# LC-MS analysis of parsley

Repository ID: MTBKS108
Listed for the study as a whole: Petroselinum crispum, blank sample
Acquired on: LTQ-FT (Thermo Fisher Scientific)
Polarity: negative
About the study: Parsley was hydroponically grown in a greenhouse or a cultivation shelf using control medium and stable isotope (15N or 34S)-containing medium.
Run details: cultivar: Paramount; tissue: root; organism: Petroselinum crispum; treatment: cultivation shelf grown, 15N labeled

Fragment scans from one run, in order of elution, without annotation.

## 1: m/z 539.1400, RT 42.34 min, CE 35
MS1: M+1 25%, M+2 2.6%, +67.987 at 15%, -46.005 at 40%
322.2078 (494)
337.0849 (368)
339.1376 (999)
363.1117 (478)
474.3022 (325)
479.3858 (922)
497.2750 (466)
498.5604 (884)
511.2212 (364)
518.3298 (529)

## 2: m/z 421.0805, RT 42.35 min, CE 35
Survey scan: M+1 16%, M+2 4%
135.0244 (53)
179.1233 (85)
239.0898 (128)
241.0775 (999)
257.0939 (483)
259.2543 (38)
335.1589 (179)
341.1959 (137)
347.3943 (94)
377.1740 (445)

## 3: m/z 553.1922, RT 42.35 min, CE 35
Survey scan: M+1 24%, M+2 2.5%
346.3051 (24)
357.2118 (958)
358.2021 (999)
535.4317 (25)
536.2878 (67)

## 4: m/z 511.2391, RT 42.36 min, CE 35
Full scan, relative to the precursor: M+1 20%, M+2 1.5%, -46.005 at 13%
283.1447 (119)
309.9427 (140)
336.3228 (209)
350.2867 (180)
422.2593 (137)
451.7912 (170)
466.3354 (999)
468.2322 (290)
469.0401 (186)
494.3898 (183)

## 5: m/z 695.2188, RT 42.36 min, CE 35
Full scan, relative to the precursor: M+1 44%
295.2448 (41)
337.1672 (999)
355.1689 (935)
473.3519 (47)
563.3433 (48)
649.2000 (46)
650.6413 (60)
651.3279 (100)
665.1266 (89)
677.3365 (123)

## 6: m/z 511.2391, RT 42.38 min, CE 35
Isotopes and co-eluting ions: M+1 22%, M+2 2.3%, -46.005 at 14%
248.2051 (287)
310.1372 (764)
311.0200 (195)
349.2537 (406)
350.3210 (587)
422.1458 (484)
451.2158 (173)
466.2731 (999)
468.2569 (221)
494.2876 (700)

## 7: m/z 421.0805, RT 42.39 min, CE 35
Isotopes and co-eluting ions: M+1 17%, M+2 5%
178.9843 (146)
239.0992 (175)
240.9709 (999)
257.0000 (567)
259.1307 (54)
335.1965 (204)
341.2026 (107)
347.1035 (52)
377.2174 (460)
385.3626 (64)

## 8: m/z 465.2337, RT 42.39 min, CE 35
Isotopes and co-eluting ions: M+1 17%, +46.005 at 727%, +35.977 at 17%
161.0249 (89)
233.1110 (26)
303.2355 (44)
309.2289 (27)
333.2793 (999)

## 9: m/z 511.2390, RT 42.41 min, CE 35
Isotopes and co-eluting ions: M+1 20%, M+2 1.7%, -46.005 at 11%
264.1185 (129)
336.3141 (175)
350.3817 (425)
403.8505 (108)
421.6678 (507)
431.3901 (248)
452.3174 (190)
466.3196 (999)
468.2153 (495)
494.3585 (714)

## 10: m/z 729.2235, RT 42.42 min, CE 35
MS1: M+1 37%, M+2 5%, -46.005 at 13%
537.1387 (261)
547.5564 (360)
548.4190 (380)
549.2939 (251)
566.6401 (362)
567.3648 (772)
684.4270 (558)
685.3909 (999)
710.3744 (416)
711.3333 (868)

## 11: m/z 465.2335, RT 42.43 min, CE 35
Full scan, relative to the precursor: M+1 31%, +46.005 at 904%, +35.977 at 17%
161.0014 (70)
233.1466 (38)
303.1897 (25)
309.1673 (23)
333.1710 (999)

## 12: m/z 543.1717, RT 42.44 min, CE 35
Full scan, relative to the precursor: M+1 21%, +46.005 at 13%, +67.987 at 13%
176.0147 (56)
191.0841 (144)
217.1143 (42)
235.0519 (999)
379.2243 (112)
397.2274 (140)

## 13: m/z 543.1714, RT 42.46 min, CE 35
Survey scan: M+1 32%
176.0311 (53)
191.0879 (133)
217.1492 (59)
235.0105 (999)
379.2801 (146)
397.1189 (141)

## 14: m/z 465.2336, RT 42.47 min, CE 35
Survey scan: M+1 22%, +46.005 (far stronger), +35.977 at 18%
161.0606 (90)
233.0848 (32)
293.2086 (22)
333.2036 (999)

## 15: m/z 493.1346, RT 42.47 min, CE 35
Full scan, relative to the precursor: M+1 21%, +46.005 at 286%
299.1658 (20)
331.1326 (999)
332.2339 (374)
339.2110 (41)

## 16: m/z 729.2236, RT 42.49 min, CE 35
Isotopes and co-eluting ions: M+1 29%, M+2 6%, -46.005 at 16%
270.1189 (179)
435.1013 (180)
537.1163 (354)
548.2906 (765)
549.3812 (452)
567.0734 (999)
684.7134 (283)
685.5301 (320)
699.2578 (255)
711.4096 (781)

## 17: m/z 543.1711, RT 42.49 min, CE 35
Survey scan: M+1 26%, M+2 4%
175.9028 (34)
190.9870 (85)
217.1001 (49)
234.9760 (999)
379.2846 (138)
397.1378 (134)

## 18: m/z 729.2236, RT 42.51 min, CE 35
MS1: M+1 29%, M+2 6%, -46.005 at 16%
538.1595 (417)
550.5643 (319)
567.4006 (999)
568.3864 (931)
632.2000 (215)
648.9677 (302)
684.1585 (245)
686.3239 (762)
700.4893 (225)
712.5604 (719)

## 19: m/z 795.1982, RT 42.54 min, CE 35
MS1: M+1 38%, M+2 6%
749.2643 (26)
751.2411 (999)

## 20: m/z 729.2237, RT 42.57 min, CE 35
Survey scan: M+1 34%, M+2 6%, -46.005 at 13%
538.1113 (501)
550.1586 (901)
567.2037 (305)
568.3093 (999)
670.2866 (304)
686.2907 (859)
686.9576 (527)
694.4406 (267)
711.4551 (569)
712.3040 (875)

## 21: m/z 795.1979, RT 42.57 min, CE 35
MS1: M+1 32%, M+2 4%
749.2374 (21)
751.2759 (999)

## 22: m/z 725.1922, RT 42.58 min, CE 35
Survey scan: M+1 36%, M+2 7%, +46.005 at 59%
269.0975 (141)
270.0285 (24)
431.2057 (67)
545.2307 (999)
546.2469 (295)
563.2560 (178)
564.2250 (58)

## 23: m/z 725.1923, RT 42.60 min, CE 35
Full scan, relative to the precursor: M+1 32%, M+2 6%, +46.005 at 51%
269.0728 (134)
270.2102 (21)
431.2148 (64)
545.2317 (999)
546.2582 (356)
563.2260 (188)
564.3130 (69)
605.3200 (21)

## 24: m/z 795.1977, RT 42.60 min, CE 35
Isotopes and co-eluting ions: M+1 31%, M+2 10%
749.2210 (27)
751.2617 (999)

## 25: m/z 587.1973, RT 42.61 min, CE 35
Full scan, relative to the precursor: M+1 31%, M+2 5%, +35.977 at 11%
173.0559 (119)
413.2196 (509)
417.2090 (70)
431.2296 (999)
433.2295 (145)
449.2605 (181)
458.4222 (21)
551.3699 (21)
569.2247 (70)

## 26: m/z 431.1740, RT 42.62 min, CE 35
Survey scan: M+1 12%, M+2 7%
135.9414 (215)
136.9795 (743)
149.1647 (155)
233.1034 (428)
267.1555 (849)
269.1033 (194)
273.2608 (529)
277.2807 (225)
307.1682 (999)
413.2938 (384)

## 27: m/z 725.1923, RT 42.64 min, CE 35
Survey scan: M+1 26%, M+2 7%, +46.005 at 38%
269.0648 (128)
431.2038 (50)
545.2477 (999)
546.2925 (355)
563.2015 (177)
564.3247 (49)

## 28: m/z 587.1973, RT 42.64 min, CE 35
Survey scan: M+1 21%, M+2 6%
173.1247 (116)
413.1679 (593)
417.2341 (46)
431.2495 (999)
433.2025 (102)
449.3531 (195)
543.1844 (31)
569.4344 (54)

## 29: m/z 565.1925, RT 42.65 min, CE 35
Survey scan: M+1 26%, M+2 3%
309.1741 (27)
327.2094 (663)
339.2420 (999)
356.0053 (69)
356.8441 (225)
359.1381 (30)
403.2009 (52)
505.3202 (61)
518.3519 (23)
547.3265 (44)

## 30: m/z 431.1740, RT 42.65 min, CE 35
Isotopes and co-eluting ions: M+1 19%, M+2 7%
136.9062 (999)
148.9998 (161)
233.1787 (439)
237.1459 (230)
267.1369 (961)
269.1570 (252)
273.2718 (552)
277.2347 (217)
307.2670 (915)
413.2370 (364)

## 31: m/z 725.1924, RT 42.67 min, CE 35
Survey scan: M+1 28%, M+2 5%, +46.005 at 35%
269.1405 (101)
431.1612 (51)
545.2287 (999)
563.2643 (184)

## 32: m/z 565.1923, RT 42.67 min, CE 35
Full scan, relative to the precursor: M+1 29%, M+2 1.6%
327.2571 (626)
339.2715 (999)
357.2696 (43)
383.1280 (22)
518.9161 (21)
547.1290 (27)

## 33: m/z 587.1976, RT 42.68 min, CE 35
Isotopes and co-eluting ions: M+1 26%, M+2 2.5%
173.1358 (136)
413.1669 (430)
417.3213 (25)
431.2040 (999)
433.2739 (37)
449.2827 (189)
569.2693 (21)

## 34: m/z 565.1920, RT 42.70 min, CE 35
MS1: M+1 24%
327.1565 (673)
339.1807 (999)
356.2182 (26)
356.9272 (224)
505.3104 (29)
518.6236 (28)

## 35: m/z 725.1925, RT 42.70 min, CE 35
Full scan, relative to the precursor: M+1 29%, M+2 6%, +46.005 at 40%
269.1546 (99)
431.2704 (53)
545.2214 (999)
563.2205 (168)
605.2519 (20)

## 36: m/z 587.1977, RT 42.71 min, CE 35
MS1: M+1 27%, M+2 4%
173.0624 (115)
403.2643 (489)
413.1803 (326)
414.2022 (587)
415.2960 (163)
431.1663 (491)
432.1921 (999)
433.2916 (389)
450.3093 (226)
543.2586 (178)

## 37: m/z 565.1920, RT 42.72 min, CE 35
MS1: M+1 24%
207.1476 (30)
327.1849 (692)
328.1755 (525)
339.1752 (999)
340.2525 (857)
356.8776 (258)
357.8485 (150)
505.1491 (34)
518.6518 (77)
519.6182 (32)

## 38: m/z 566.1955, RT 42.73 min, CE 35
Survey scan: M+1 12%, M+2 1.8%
327.1735 (615)
328.2682 (241)
339.1299 (999)
340.1633 (523)
356.3387 (133)
356.9915 (142)
357.9563 (87)
505.1983 (33)
518.7798 (49)
519.6955 (20)

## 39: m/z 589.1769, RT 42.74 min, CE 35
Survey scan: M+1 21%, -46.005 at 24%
173.0546 (195)
403.2715 (135)
413.1594 (204)
414.2375 (471)
415.1698 (146)
431.2503 (396)
432.2164 (999)
433.2786 (260)
450.2695 (285)
543.3733 (125)

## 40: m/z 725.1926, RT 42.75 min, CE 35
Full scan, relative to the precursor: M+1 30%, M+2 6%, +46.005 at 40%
269.1246 (123)
431.3234 (43)
545.2472 (999)
563.2578 (179)

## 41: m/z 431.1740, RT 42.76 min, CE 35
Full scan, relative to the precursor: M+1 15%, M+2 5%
135.9431 (162)
136.9554 (786)
225.0960 (156)
233.0948 (573)
267.0927 (806)
273.1028 (633)
277.2844 (300)
279.2751 (155)
307.1733 (999)
413.2245 (351)

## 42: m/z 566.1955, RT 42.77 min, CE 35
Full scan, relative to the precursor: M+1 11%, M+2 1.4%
327.2026 (559)
328.2626 (84)
339.2046 (999)
340.2512 (188)
355.9506 (39)
356.8722 (253)
358.1104 (23)
505.1443 (24)
518.5676 (31)
519.2224 (22)

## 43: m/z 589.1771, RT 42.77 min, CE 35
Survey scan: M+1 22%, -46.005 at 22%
301.1155 (194)
413.1785 (353)
414.1799 (535)
415.2516 (199)
431.2063 (471)
432.1885 (999)
433.2903 (472)
450.3242 (290)
515.3240 (187)
545.2675 (224)

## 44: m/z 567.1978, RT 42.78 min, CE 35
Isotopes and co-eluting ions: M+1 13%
229.1895 (290)
327.2861 (295)
328.2356 (582)
329.2693 (551)
339.2068 (759)
340.1953 (669)
341.2881 (999)
357.7238 (252)
358.9640 (189)
507.3022 (90)

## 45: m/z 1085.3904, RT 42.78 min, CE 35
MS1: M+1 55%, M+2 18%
531.3363 (198)
564.3765 (357)
695.5375 (235)
697.3896 (220)
860.8706 (245)
941.3337 (237)
1037.3623 (568)
1041.2559 (322)
1054.9343 (209)
1066.1167 (999)

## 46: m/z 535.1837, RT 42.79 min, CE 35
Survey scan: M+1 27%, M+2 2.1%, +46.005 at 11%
329.2418 (999)
359.0446 (27)
447.3618 (74)
475.3462 (24)
491.1919 (393)
493.3885 (29)
516.5375 (21)
517.3173 (29)

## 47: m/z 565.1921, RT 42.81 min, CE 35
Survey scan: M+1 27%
229.0970 (213)
327.2414 (321)
328.1970 (506)
329.1982 (545)
339.1487 (567)
340.2531 (703)
341.2956 (999)
357.3923 (271)
358.7507 (229)
520.5067 (85)

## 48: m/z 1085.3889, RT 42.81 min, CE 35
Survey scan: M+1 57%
727.4840 (999)
892.9529 (813)
923.3221 (381)
1053.5408 (537)

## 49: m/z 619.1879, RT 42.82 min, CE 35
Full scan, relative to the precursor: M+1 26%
255.0873 (999)
303.2804 (281)
379.3544 (217)
439.2443 (502)
500.1802 (485)
515.2581 (565)
545.2190 (209)
573.0389 (531)
575.2830 (894)
601.1502 (373)

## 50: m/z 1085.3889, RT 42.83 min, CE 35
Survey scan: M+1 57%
425.2143 (150)
543.3289 (205)
592.3403 (199)
730.1697 (202)
738.6349 (224)
861.9414 (242)
924.4314 (311)
998.2896 (999)
1041.3778 (187)
1068.3230 (299)

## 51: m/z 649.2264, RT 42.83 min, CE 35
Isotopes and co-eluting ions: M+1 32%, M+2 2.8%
272.1270 (124)
353.2582 (131)
380.8756 (126)
464.9675 (127)
533.5595 (220)
563.1287 (260)
605.3028 (999)
609.8885 (129)
630.8853 (241)
631.4922 (261)

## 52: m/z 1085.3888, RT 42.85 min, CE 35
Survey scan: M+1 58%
564.5240 (263)
665.7350 (195)
706.4229 (385)
898.9086 (241)
909.4473 (698)
1009.4128 (255)
1049.1771 (152)
1055.3953 (499)
1066.3562 (999)
1067.8318 (515)

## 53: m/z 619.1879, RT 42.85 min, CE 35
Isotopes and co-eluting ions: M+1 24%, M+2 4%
255.0132 (856)
439.3976 (363)
457.2987 (263)
514.9512 (999)
529.2967 (462)
543.2796 (554)
571.8943 (295)
573.2540 (367)
575.3599 (748)
601.3896 (293)

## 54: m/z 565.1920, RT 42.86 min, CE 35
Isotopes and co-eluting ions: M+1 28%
229.1179 (69)
327.1556 (498)
328.1672 (417)
329.2617 (539)
339.1671 (705)
340.2312 (795)
341.3028 (999)
357.1498 (202)
358.0781 (205)
358.8507 (145)

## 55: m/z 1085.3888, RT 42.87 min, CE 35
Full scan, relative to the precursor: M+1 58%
328.3500 (210)
478.3767 (442)
480.0767 (769)
566.3713 (306)
610.1564 (452)
707.1267 (336)
892.4014 (295)
930.6151 (999)
986.4719 (305)
1042.7527 (672)

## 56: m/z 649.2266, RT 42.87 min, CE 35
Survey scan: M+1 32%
400.3016 (197)
469.2023 (197)
561.2661 (207)
563.2557 (223)
573.1726 (305)
603.0399 (222)
604.0744 (391)
605.4030 (999)
631.0647 (569)
632.2654 (260)

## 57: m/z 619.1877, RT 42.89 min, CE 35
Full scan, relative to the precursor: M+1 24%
255.2090 (392)
513.9658 (335)
515.0162 (999)
530.2938 (293)
543.2065 (192)
544.8426 (292)
557.1036 (260)
573.2157 (584)
575.1183 (339)
600.7446 (277)

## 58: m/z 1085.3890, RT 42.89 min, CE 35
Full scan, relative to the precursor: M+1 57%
350.3994 (390)
494.0306 (419)
879.2732 (566)
889.1542 (445)
906.3375 (999)
953.2046 (847)
970.7213 (416)
1042.2212 (360)
1056.5815 (577)
1068.3109 (529)

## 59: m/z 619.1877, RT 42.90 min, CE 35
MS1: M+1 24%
226.9717 (481)
255.0807 (650)
256.0190 (427)
303.3719 (411)
516.1572 (425)
552.8049 (383)
574.4682 (764)
576.2153 (944)
601.4841 (463)
602.5511 (999)

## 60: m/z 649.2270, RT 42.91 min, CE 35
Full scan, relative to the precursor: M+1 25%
249.0680 (157)
505.5989 (170)
511.4200 (716)
519.2825 (175)
563.4204 (207)
603.5058 (460)
605.4010 (999)
617.7026 (472)
626.9211 (160)
631.3851 (267)

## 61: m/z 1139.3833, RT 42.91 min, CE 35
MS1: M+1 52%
667.6884 (186)
781.4260 (620)
977.6521 (124)
978.4102 (999)
1095.6558 (896)

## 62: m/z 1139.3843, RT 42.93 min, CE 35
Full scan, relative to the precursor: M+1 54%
781.2213 (530)
850.1034 (424)
867.2848 (501)
977.4598 (166)
1069.6309 (999)
1121.5713 (197)

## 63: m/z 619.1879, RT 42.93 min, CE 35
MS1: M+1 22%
227.1041 (677)
255.1466 (999)
371.1016 (314)
413.2444 (369)
515.3588 (425)
516.1392 (537)
558.8450 (391)
574.8293 (416)
576.0790 (569)
601.1403 (416)

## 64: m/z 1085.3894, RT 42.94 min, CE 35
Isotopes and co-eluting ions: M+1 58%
309.1631 (47)
533.9613 (43)
535.2173 (40)
597.1229 (67)
651.3336 (63)
697.4622 (181)
715.2277 (140)
729.2327 (104)
803.2433 (40)
891.1387 (999)

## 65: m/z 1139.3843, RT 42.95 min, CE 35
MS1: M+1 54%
654.1487 (407)
755.4822 (619)
782.3032 (433)
977.7252 (999)
978.5312 (769)
989.7769 (192)
1010.7460 (551)
1050.1173 (545)
1065.6389 (521)
1097.2159 (697)

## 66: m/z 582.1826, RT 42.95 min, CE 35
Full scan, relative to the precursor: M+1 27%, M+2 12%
166.9511 (342)
318.1339 (270)
419.4132 (322)
533.3985 (301)
536.2299 (338)
537.2631 (999)
538.4645 (355)
539.3734 (286)
540.6446 (444)
546.1697 (433)

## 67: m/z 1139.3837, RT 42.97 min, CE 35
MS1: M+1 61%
865.4563 (708)
893.3041 (698)
977.2738 (999)
1080.3411 (600)
1108.8784 (582)
1109.5739 (876)

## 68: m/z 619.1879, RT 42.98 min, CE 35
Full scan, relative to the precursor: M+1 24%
227.2414 (382)
255.1033 (999)
371.1080 (400)
414.3656 (456)
443.3880 (316)
516.1630 (381)
563.0202 (334)
574.1943 (545)
575.5895 (543)
601.3492 (721)

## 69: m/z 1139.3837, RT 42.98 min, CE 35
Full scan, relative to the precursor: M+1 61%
541.0865 (193)
672.3137 (196)
678.9180 (277)
680.1438 (528)
695.1215 (121)
723.8762 (153)
1049.9902 (218)
1058.4824 (518)
1096.5273 (999)
1122.6443 (362)

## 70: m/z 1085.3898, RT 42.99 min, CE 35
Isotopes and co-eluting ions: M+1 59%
663.2861 (33)
675.4739 (98)
697.3426 (339)
715.3655 (192)
741.1730 (49)
765.6127 (35)
833.1263 (72)
891.2487 (999)
1065.5298 (31)
1066.6617 (60)

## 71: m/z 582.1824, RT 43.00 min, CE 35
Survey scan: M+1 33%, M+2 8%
167.9953 (321)
396.1525 (240)
420.3865 (336)
450.1818 (260)
494.2783 (386)
535.7948 (341)
546.1104 (467)
552.5019 (321)
560.3427 (999)
564.2482 (847)

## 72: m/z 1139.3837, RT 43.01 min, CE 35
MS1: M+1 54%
554.3367 (571)
775.5995 (559)
780.8765 (223)
781.7896 (387)
960.0308 (283)
1095.7493 (999)
1096.4119 (332)
1109.5349 (670)
1110.3969 (857)
1125.4573 (491)

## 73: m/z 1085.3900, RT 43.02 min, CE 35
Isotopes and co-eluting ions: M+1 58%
697.1819 (545)
715.2390 (411)
729.2478 (351)
791.3302 (216)
847.4591 (474)
851.4075 (213)
891.2581 (999)
996.7535 (424)
1007.2081 (248)
1043.5730 (248)

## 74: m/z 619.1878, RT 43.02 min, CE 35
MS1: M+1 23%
255.2267 (416)
371.2200 (411)
387.2154 (461)
505.1053 (426)
574.1022 (638)
576.2654 (432)
577.2322 (511)
584.0795 (498)
599.3080 (416)
603.4113 (999)

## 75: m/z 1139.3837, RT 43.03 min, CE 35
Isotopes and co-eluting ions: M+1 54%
671.3820 (805)
847.3971 (714)
949.4221 (999)
978.3051 (597)
992.1763 (939)
1069.5337 (413)
1078.8210 (255)
1093.7727 (512)
1097.3545 (535)
1107.5035 (632)

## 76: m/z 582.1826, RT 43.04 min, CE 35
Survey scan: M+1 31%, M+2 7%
231.0907 (331)
383.4296 (674)
419.3643 (191)
436.2081 (198)
449.2917 (559)
452.0371 (145)
537.2576 (999)
546.2308 (343)
560.3707 (264)
563.5067 (529)

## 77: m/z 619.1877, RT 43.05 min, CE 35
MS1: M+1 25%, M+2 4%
371.3881 (341)
387.2881 (464)
413.3500 (562)
575.1101 (999)
576.1469 (535)
577.3075 (430)
593.4517 (553)
598.9062 (361)
602.0640 (881)
603.3984 (808)

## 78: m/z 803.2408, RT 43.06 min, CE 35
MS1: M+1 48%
341.1702 (112)
389.2127 (134)
413.1614 (865)
431.2692 (76)
607.1935 (999)
621.1735 (34)
661.0912 (22)
755.2429 (47)
784.5783 (21)
785.3982 (26)

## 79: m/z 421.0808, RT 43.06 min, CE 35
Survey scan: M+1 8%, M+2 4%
241.0016 (999)

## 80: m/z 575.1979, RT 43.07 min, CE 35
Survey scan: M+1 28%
221.0503 (302)
363.3688 (192)
395.3942 (202)
413.2989 (723)
489.2675 (286)
529.0146 (323)
531.2942 (532)
538.8965 (259)
545.1386 (330)
557.3948 (999)

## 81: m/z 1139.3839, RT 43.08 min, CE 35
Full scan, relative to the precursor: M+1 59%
616.5326 (372)
643.5286 (248)
1010.6965 (999)
1077.4779 (522)
1092.5323 (543)
1123.7568 (447)

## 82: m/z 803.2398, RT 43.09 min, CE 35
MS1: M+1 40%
341.1360 (85)
371.2249 (33)
389.2268 (169)
413.2645 (833)
431.2529 (59)
607.2165 (999)
621.2946 (29)
661.1348 (30)
755.0425 (66)
785.2477 (37)

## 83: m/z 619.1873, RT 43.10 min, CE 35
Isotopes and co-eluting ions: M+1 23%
255.0421 (295)
283.1576 (300)
371.2153 (525)
387.2324 (340)
413.2020 (432)
449.3718 (299)
533.2963 (361)
575.1003 (781)
577.1238 (945)
603.4295 (999)

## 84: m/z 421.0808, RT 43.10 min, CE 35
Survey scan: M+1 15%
240.9868 (999)

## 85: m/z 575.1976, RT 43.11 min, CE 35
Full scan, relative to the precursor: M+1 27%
237.0581 (273)
427.4470 (279)
469.4120 (253)
487.4504 (525)
501.1412 (409)
515.3266 (262)
519.4199 (314)
531.1761 (999)
543.8981 (300)
557.1559 (744)

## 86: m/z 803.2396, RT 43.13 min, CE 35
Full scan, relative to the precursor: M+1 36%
341.1586 (82)
371.0964 (28)
389.2241 (134)
413.1792 (672)
431.3239 (58)
607.2107 (999)
621.2850 (32)
755.1423 (56)
758.1766 (22)
785.3536 (37)

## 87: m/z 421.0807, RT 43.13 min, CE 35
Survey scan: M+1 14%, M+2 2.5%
240.9952 (999)

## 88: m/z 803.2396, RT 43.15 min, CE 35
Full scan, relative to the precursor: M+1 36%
341.2576 (69)
371.2038 (34)
389.1252 (131)
413.1759 (752)
414.2455 (122)
431.2051 (80)
607.1965 (999)
608.3017 (283)
755.2217 (52)
785.2265 (38)

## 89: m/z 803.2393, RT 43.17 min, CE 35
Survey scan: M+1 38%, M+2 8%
341.1910 (91)
389.0783 (144)
413.1796 (719)
414.2332 (127)
431.2695 (78)
607.2045 (999)
608.3104 (377)
621.2521 (38)
755.1683 (55)
785.4190 (51)

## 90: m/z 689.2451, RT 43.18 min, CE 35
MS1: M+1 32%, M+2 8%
311.1511 (999)
363.2751 (169)
377.2031 (89)
507.2564 (29)
527.3355 (26)
643.2579 (63)
645.3772 (69)

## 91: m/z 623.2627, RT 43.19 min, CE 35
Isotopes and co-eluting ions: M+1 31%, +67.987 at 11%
507.3764 (24)
543.4053 (241)
586.2574 (62)
587.3282 (999)
604.5642 (236)
605.4502 (908)

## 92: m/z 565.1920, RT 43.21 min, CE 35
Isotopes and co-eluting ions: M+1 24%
327.1707 (583)
339.2318 (999)
356.7335 (193)
369.2036 (110)
385.2208 (25)
477.3303 (269)
517.2188 (40)
519.1713 (88)

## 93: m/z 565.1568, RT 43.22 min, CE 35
327.1738 (515)
339.1434 (999)
356.1546 (30)
356.8585 (162)
369.1249 (203)
403.1689 (35)
477.3024 (476)
517.1693 (38)
518.5060 (49)
519.4529 (52)

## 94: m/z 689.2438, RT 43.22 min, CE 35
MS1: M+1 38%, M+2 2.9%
311.1396 (999)
363.2845 (174)
377.2820 (164)
507.4229 (24)
527.3463 (22)
645.3436 (32)
671.3976 (21)

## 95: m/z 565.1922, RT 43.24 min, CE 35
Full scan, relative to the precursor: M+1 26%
327.2123 (577)
339.2386 (999)
356.9064 (184)
369.1790 (226)
385.1218 (51)
403.2812 (61)
477.2628 (724)
518.7121 (46)
519.3677 (37)
547.2935 (41)

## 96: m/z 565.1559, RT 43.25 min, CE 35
327.2435 (628)
339.2642 (999)
356.9330 (183)
369.1525 (267)
385.2019 (51)
403.0270 (58)
477.2343 (949)
517.1516 (72)
519.1102 (56)
547.2180 (48)

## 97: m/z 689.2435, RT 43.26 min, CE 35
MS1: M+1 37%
296.1628 (28)
311.1160 (999)
363.2225 (195)
377.2593 (114)
507.3786 (30)
643.2090 (28)
645.2800 (23)
671.2164 (26)

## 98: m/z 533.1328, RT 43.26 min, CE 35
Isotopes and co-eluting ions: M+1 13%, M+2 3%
167.0102 (325)
202.9610 (239)
209.0849 (282)
221.0784 (318)
262.9341 (127)
293.1464 (125)
323.4014 (157)
327.1409 (127)
411.1794 (165)
489.3425 (999)

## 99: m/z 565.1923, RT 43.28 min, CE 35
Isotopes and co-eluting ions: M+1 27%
327.1187 (421)
339.2560 (764)
356.9924 (84)
369.2796 (204)
385.1414 (38)
403.0986 (41)
477.2914 (999)
518.5197 (53)
519.2534 (40)
547.1351 (74)

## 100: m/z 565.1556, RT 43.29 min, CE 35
327.2620 (340)
339.2474 (533)
356.9415 (131)
369.2571 (129)
385.2395 (54)
403.2158 (45)
477.2913 (999)
517.2673 (29)
529.4511 (68)
547.2160 (69)
